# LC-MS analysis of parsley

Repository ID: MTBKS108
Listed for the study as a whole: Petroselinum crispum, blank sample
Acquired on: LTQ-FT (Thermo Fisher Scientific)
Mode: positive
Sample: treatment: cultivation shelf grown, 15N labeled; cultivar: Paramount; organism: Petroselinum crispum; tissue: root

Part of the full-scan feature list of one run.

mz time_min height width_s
768.2543 37.20 1.0e5 25
589.1758 37.20 5.0e4 20
536.1980 37.20 3.2e4 30
805.1482 37.20 1.7e4 14
505.1894 37.20 1.6e4 38
713.2571 37.20 1.3e4 23
673.2257 37.20 1.1e4 42
612.6439 37.28 1.2e4 125
823.3370 37.33 1.0e5 13
822.3380 37.33 7.6e4 16
448.2174 37.33 6.6e4 20
447.1567 37.33 4.0e4 20
456.0709 37.33 3.3e4 20
441.1156 37.33 3.2e4 20
464.2118 37.33 2.8e4 20
539.2838 37.33 2.7e4 20
538.2859 37.33 2.5e4 20
533.2002 37.33 2.3e4 16
295.1011 37.33 1.9e4 31
403.1587 37.33 1.9e4 13
399.1302 37.33 1.6e4 18
759.2647 37.37 3.8e4 17
497.2206 37.37 1.1e4 30
537.1963 37.42 3.2e4 36
399.1081 37.42 1.5e4 22
357.1130 37.48 1.4e5 22
425.0921 37.48 4.3e4 29
529.1907 37.48 2.0e4 26
483.2566 37.48 1.1e4 20
697.1598 37.57 8.5e4 22
425.1725 37.57 5.8e4 24
895.3171 37.57 4.2e4 20
555.2697 37.57 3.0e4 29
470.2310 37.57 2.2e4 20
528.1927 37.57 1.9e4 24
481.1721 37.57 1.9e4 37
578.2093 37.57 1.6e4 24
750.2010 37.57 1.5e4 79
482.2574 37.57 1.3e4 20
479.1887 37.67 5.1e4 29
478.1919 37.67 4.9e4 26
387.2006 37.67 3.6e4 20
517.1542 37.67 2.0e4 29
461.1652 37.67 1.8e4 29
579.2099 37.67 1.7e4 22
621.2520 37.67 1.7e4 35
562.9510 37.67 1.5e4 20
339.0899 37.74 2.7e4 29
584.2702 37.74 2.7e4 54
359.1485 37.74 2.7e4 55
311.1268 37.74 1.1e4 28
719.2363 37.82 2.1e4 12
679.2404 37.82 2.0e4 17
427.1229 37.82 1.1e4 24
715.2795 37.85 1.1e5 17
783.2321 37.85 1.0e5 24
714.2806 37.85 8.9e4 17
819.2664 37.85 2.8e4 39
818.2699 37.85 2.2e4 44
503.1912 37.85 1.9e4 48
487.1651 37.85 1.6e4 17
967.4192 37.85 1.4e4 67
639.1508 37.85 1.1e4 28
325.1131 37.90 1.1e4 12
635.2179 37.95 3.1e4 30
405.1182 37.95 1.9e4 28
964.8257 37.95 1.7e4 132
685.2176 37.95 1.7e4 19
705.2496 37.95 1.5e4 34
589.1763 37.95 1.5e4 28
447.1573 38.02 3.8e4 18
567.2046 38.02 1.5e4 15
566.2108 38.02 1.3e4 24
727.1682 38.08 1.2e5 20
561.1919 38.08 3.0e4 67
381.1883 38.08 2.6e4 22
380.1904 38.08 2.2e4 23
337.1306 38.08 1.7e4 22
547.1844 38.08 1.3e4 16
748.6410 38.08 1.2e4 75
753.2426 38.08 1.2e4 16
919.3348 38.15 1.0e5 20
380.1362 38.15 7.3e4 20
341.1376 38.15 4.9e4 57
535.1789 38.15 2.9e4 76
503.2849 38.15 2.7e4 22
577.1685 38.15 2.4e4 57
750.2059 38.15 1.6e4 35
614.7353 38.15 1.3e4 44
523.2132 38.22 9.5e4 27
373.1276 38.22 7.8e4 41
571.2168 38.22 7.1e4 50
570.2176 38.22 5.8e4 50
343.1383 38.22 4.0e4 24
505.1924 38.22 3.6e4 24
485.1643 38.22 2.3e4 41
559.1099 38.22 1.6e4 24
592.1202 38.22 1.5e4 43
558.1040 38.22 1.2e4 20
527.1734 38.22 1.2e4 22
355.1163 38.22 1.1e4 24
855.3992 38.28 5.4e4 15
829.1999 38.28 2.8e4 27
677.0225 38.28 1.2e4 198
441.2320 38.32 3.6e4 20
757.2164 38.32 3.4e4 16
516.9754 38.32 1.4e4 63
363.1641 38.35 2.5e4 32
309.0861 38.35 1.5e4 31
766.2401 38.39 1.7e4 15
749.2112 38.39 1.6e4 15
485.2226 38.39 1.4e4 23
595.1628 38.44 2.0e4 19
525.1585 38.44 1.3e4 19
520.2027 38.48 4.9e4 28
767.2359 38.48 2.0e4 15
701.2612 38.48 2.0e4 44
341.1232 38.48 1.9e4 17
503.1750 38.48 1.6e4 22
346.1488 38.48 1.2e4 15
801.2229 38.54 3.1e4 17
557.0909 38.54 1.4e4 15
614.7408 38.54 1.2e4 52
630.2005 38.54 1.1e4 20
463.1400 38.61 7.7e4 18
677.2382 38.61 6.6e4 30
333.1903 38.61 4.1e4 15
683.2431 38.68 1.3e5 23
327.1328 38.68 2.3e4 13
355.1031 38.68 1.3e4 26
390.1378 38.68 1.1e4 24
491.2364 38.68 1.1e4 30
325.2106 38.68 1.1e4 535
373.1125 38.74 5.3e4 17
391.1362 38.74 1.4e4 28
501.2162 38.78 2.9e4 13
523.2009 38.78 2.4e4 13
518.2427 38.78 1.8e4 17
1120.6018 38.78 1.2e4 36
500.2412 38.82 1.8e4 46
507.2116 38.82 1.5e4 28
551.1738 38.89 9.2e4 31
550.1760 38.89 7.9e4 28
425.0921 38.89 7.4e4 31
515.1388 38.89 4.3e4 24
533.1489 38.89 3.9e4 28
535.1091 38.89 2.4e4 19
391.1952 38.89 1.2e4 27
813.2073 38.94 1.1e5 21
509.2235 38.94 2.4e4 28
339.0983 38.94 1.6e4 22
387.2013 38.94 1.6e4 23
463.2167 39.00 3.2e4 19
537.1957 39.00 2.5e4 35
485.1934 39.00 2.4e4 30
595.1637 39.00 2.1e4 26
481.2421 39.00 1.3e4 19
685.2579 39.06 4.5e4 27
455.1428 39.06 1.8e4 27
457.1540 39.06 1.5e4 12
563.1727 39.06 1.1e4 19
591.2540 39.09 1.3e5 18
465.2322 39.09 2.4e4 15
727.1705 39.14 1.1e5 19
967.4220 39.14 1.4e4 22
735.1863 39.19 2.4e4 21
749.1885 39.19 1.6e4 24
742.2889 39.19 1.5e4 15
696.2293 39.19 1.2e4 15
792.1827 39.26 1.7e4 21
459.2052 39.32 2.0e4 21
563.2106 39.36 2.5e4 17
758.2856 39.36 2.5e4 26
519.2128 39.36 2.3e4 87
719.2166 39.36 2.0e4 31
447.1566 39.36 1.9e4 15
761.3061 39.36 1.6e4 14
760.2993 39.36 1.6e4 23
750.2035 39.36 1.5e4 11
341.1380 39.40 8.8e4 42
311.1275 39.40 5.1e4 26
323.1271 39.40 2.5e4 39
495.1444 39.40 2.3e4 39
431.1122 39.40 2.2e4 25
843.0955 39.40 1.7e4 41
771.2686 39.40 1.6e4 19
1223.4491 39.40 1.6e4 10
677.2350 39.40 1.5e4 21
751.1498 39.40 1.3e4 21
753.2397 39.44 1.8e4 18
813.2124 39.44 1.1e4 10
669.2186 39.49 3.5e4 36
486.1598 39.49 1.2e4 13
801.2787 39.53 4.6e4 19
603.2483 39.53 4.5e4 21
631.1358 39.53 1.4e4 26
482.1699 39.53 1.1e4 15
465.2317 39.57 3.9e4 18
967.4129 39.57 1.8e4 34
655.2039 39.57 1.7e4 26
